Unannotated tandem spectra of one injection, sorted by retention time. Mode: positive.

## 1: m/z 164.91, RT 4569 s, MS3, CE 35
56.27 57
83.06 19
105.37 23
111.00 12
129.01 276
136.88 18
146.88 999

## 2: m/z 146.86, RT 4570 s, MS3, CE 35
60.89 34
68.96 999
71.01 159
82.88 29
87.02 119
110.99 52
128.79 328
134.34 80

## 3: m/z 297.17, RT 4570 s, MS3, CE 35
193.10 17
243.39 31
255.58 11
261.04 51
279.14 999
280.18 38

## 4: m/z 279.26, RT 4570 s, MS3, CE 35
81.02 25
95.20 36
105.08 63
108.87 40
112.99 81
121.09 15
123.22 17
131.11 22
132.46 24
133.11 83
135.01 40
137.01 40
139.24 17
146.89 47
149.01 140
151.16 109
153.38 18
163.17 166
165.06 103
173.29 120
175.07 15
177.16 77
179.10 133
180.91 43
187.06 62
191.16 72
194.99 59
201.36 24
205.03 57
209.19 106
219.24 46
223.31 187
233.13 85
237.27 49
243.20 608
261.21 999

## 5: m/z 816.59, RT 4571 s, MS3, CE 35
532.10 68
690.73 96
716.60 142
798.42 999

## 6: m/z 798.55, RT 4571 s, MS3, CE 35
274.84 999

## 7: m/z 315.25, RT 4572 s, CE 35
279.20 564
297.16 999

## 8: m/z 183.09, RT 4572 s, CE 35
110.95 17
129.01 127
146.83 501
164.99 999

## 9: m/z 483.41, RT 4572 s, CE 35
158.06 33
182.18 13
291.37 29
308.68 14
326.31 20
365.20 11
378.23 27
406.39 284
424.38 999
425.52 20

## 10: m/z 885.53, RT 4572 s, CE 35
334.21 275
391.22 721
625.66 245
632.98 999
737.74 264
749.68 618
867.75 404

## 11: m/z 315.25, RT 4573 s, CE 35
197.34 19
198.05 13
248.59 13
262.44 17
269.30 10
272.54 32
280.24 415
298.18 999
299.04 13

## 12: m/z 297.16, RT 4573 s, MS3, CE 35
150.93 22
233.14 19
243.30 32
261.13 16
279.19 999

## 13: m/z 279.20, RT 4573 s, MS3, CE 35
92.81 49
94.93 128
97.00 96
104.93 28
106.97 25
109.03 53
112.85 26
123.03 176
125.23 67
133.24 128
135.09 61
137.04 124
141.27 40
147.30 112
149.16 304
151.07 167
153.01 72
159.11 42
161.17 42
163.06 75
165.03 152
173.21 47
177.05 210
179.21 66
181.26 52
187.26 51
191.22 175
192.44 41
195.14 43
201.22 31
209.18 256
219.20 128
223.38 102
233.12 131
243.32 269
261.22 999

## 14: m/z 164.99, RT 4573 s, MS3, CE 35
86.99 25
110.98 14
128.86 280
146.90 999

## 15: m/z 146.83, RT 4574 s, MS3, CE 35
54.67 113
61.17 42
68.93 999
84.88 30
110.97 125
128.47 164
129.11 192

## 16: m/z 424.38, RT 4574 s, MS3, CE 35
140.81 47
158.01 690
179.22 13
187.28 34
248.91 77
308.41 61
326.42 565
334.29 56
360.36 141
378.42 130
380.47 113
406.40 999
410.23 41

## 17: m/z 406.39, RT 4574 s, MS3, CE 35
115.92 119
120.14 86
147.29 193
192.19 81
273.39 324
318.62 432
360.26 999

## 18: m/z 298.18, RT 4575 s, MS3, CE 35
109.79 19
146.77 39
169.95 31
210.19 20
228.09 10
234.23 10
262.31 27
280.24 999

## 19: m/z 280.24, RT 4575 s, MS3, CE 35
106.84 362
111.00 87
113.94 197
124.04 270
126.87 220
137.95 136
147.06 285
149.00 111
161.97 73
165.97 197
174.29 326
178.22 99
181.30 74
191.23 43
191.94 55
194.97 69
209.42 166
244.10 239
262.17 999

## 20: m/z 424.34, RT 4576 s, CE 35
133.16 84
135.14 201
138.86 65
143.89 100
147.09 50
149.10 77
150.99 130
152.83 94
156.89 410
161.03 178
163.17 146
164.98 81
167.03 71
175.03 274
177.08 44
179.15 295
181.06 330
189.05 148
193.12 136
203.02 45
207.11 46
213.16 50
221.31 191
241.12 112
245.27 999
255.22 257
263.24 175
267.09 228
269.12 71
283.32 254
295.14 100
309.69 116
357.02 76
365.42 261
369.49 184
386.63 96

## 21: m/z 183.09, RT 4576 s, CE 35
68.99 14
110.90 11
128.94 118
146.86 544
164.95 999

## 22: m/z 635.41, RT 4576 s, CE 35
207.27 28
245.16 83
330.47 60
331.20 72
353.18 117
369.39 127
397.18 97
408.09 106
422.76 20
447.50 62
454.02 112
455.34 87
456.01 17
461.23 48
463.26 17
470.89 52
473.24 40
481.43 129
492.58 70
511.48 28
535.59 109
567.59 28
582.48 40
588.84 72
592.28 77
597.08 51
598.64 45
599.62 197
617.09 999
625.56 35
635.33 67

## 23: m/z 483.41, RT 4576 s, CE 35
157.99 15
326.27 24
360.41 12
364.47 10
378.44 29
406.40 242
424.42 999
425.43 16
439.56 17
465.46 15

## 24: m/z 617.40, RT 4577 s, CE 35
232.73 66
239.36 54
272.25 50
283.13 65
291.22 26
303.29 91
348.59 62
393.35 39
418.28 37
437.11 32
441.31 144
462.06 21
463.36 52
470.27 73
473.47 137
474.49 25
481.08 21
504.38 116
517.38 61
519.64 29
521.58 43
534.56 91
540.72 88
543.73 30
554.14 75
555.37 46
556.24 63
559.59 40
561.62 130
563.48 66
571.28 29
572.34 61
580.88 61
599.32 999
600.39 196
608.40 97

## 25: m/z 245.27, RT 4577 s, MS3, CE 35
105.01 223
133.01 526
175.23 415
177.29 288
189.16 999

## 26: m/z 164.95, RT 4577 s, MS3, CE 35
60.60 32
68.81 19
86.85 14
128.91 266
146.94 999

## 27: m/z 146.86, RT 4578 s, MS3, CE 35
68.84 999
82.83 94
103.06 15
111.06 18
128.81 98

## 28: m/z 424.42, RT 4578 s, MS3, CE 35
139.79 29
158.08 455
181.33 37
189.96 38
267.37 19
273.43 36
291.33 16
308.12 134
309.47 12
326.19 162
343.24 16
360.58 122
364.57 71
371.48 22
378.38 174
380.57 149
381.27 32
382.55 75
390.22 75
406.43 999
420.52 198

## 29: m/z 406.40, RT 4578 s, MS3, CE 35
249.15 224
360.30 999
383.29 438

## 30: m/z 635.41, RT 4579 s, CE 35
195.20 87
198.32 160
212.99 44
233.29 245
276.29 49
289.69 50
294.91 17
315.46 33
320.22 93
335.31 70
363.19 163
367.19 103
369.42 78
370.51 92
389.98 54
419.60 30
423.23 139
433.60 150
442.16 35
459.53 53
475.56 79
496.19 81
527.04 44
547.10 52
566.25 147
568.76 131
574.83 55
580.87 28
589.45 200
592.48 200
599.38 723
600.36 69
606.06 108
617.04 999
617.79 36
618.41 80

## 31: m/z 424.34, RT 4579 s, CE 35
121.31 141
125.31 136
149.23 265
151.09 106
153.27 102
155.08 205
157.32 85
161.27 744
163.24 151
165.03 241
167.21 360
179.28 142
189.08 512
191.22 248
193.29 288
198.94 87
203.16 335
207.18 115
239.02 79
245.36 999
253.19 139
254.88 108
261.27 163
263.32 650
267.13 216
269.19 147
283.34 155
294.93 145
297.20 191
300.20 117
305.59 91
328.26 220
363.42 91
369.23 276
379.41 152
406.42 242

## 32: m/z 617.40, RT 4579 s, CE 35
235.05 60
260.95 141
291.27 117
320.35 225
351.50 244
405.52 426
439.76 270
441.38 452
447.01 141
475.56 455
489.26 351
517.94 208
553.62 76
582.71 91
585.45 221
586.05 440
592.37 439
598.95 959
599.58 999
600.37 667

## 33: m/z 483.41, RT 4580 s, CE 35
158.02 29
308.29 11
326.26 20
360.39 21
378.48 20
406.48 294
424.48 999
425.46 20
439.71 11
465.33 25

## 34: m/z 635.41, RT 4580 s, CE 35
184.01 351
230.33 48
245.66 39
289.20 100
296.27 105
310.02 192
323.20 180
340.63 57
343.01 233
367.43 78
368.55 125
387.78 108
416.46 56
479.26 56
518.56 391
519.38 119
522.15 171
545.14 54
563.87 339
568.74 54
575.49 128
581.75 210
586.38 305
600.27 549
613.82 202
614.59 145
616.27 125
618.37 999

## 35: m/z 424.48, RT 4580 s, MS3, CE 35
131.07 35
157.98 556
189.15 14
240.43 13
291.43 13
308.38 94
317.46 16
326.29 187
343.37 16
360.41 108
378.44 94
380.38 42
406.42 999
407.03 19

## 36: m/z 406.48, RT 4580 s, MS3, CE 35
273.50 429
291.47 564
292.23 670
322.28 620
360.29 999

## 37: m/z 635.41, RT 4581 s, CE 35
248.80 142
330.51 88
339.22 204
352.08 76
366.36 195
380.24 42
461.18 108
477.71 357
550.18 186
573.63 142
581.61 84
588.37 119
590.93 303
599.52 999
617.36 677

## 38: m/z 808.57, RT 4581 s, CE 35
649.50 20
650.57 477
690.44 474
710.37 28
754.56 106
772.61 630
789.95 73
790.56 999

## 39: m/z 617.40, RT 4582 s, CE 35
193.01 38
231.28 19
233.04 29
241.03 28
277.41 20
287.03 55
292.15 25
297.20 36
346.70 56
348.26 19
349.10 47
350.19 85
351.23 23
383.20 17
405.53 65
413.51 46
419.38 17
421.52 30
423.48 73
437.01 19
441.53 78
444.19 65
448.38 66
476.61 32
501.25 34
516.89 23
527.02 24
563.69 52
570.38 43
571.17 35
577.45 28
581.40 97
587.59 91
590.24 60
599.36 999
600.36 102

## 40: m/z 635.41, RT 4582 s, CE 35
304.04 21
341.20 33
436.13 46
479.43 88
534.57 56
565.39 52
575.06 18
579.51 27
589.74 41
592.47 91
600.44 104
617.87 999
618.80 129
619.50 117
622.74 235
626.98 124

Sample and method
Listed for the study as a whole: food metagenome, blank sample
Mass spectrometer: LTQ-FT (Thermo Fisher Scientific)
Sample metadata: food: Pork hum; organism: food metagenome
Data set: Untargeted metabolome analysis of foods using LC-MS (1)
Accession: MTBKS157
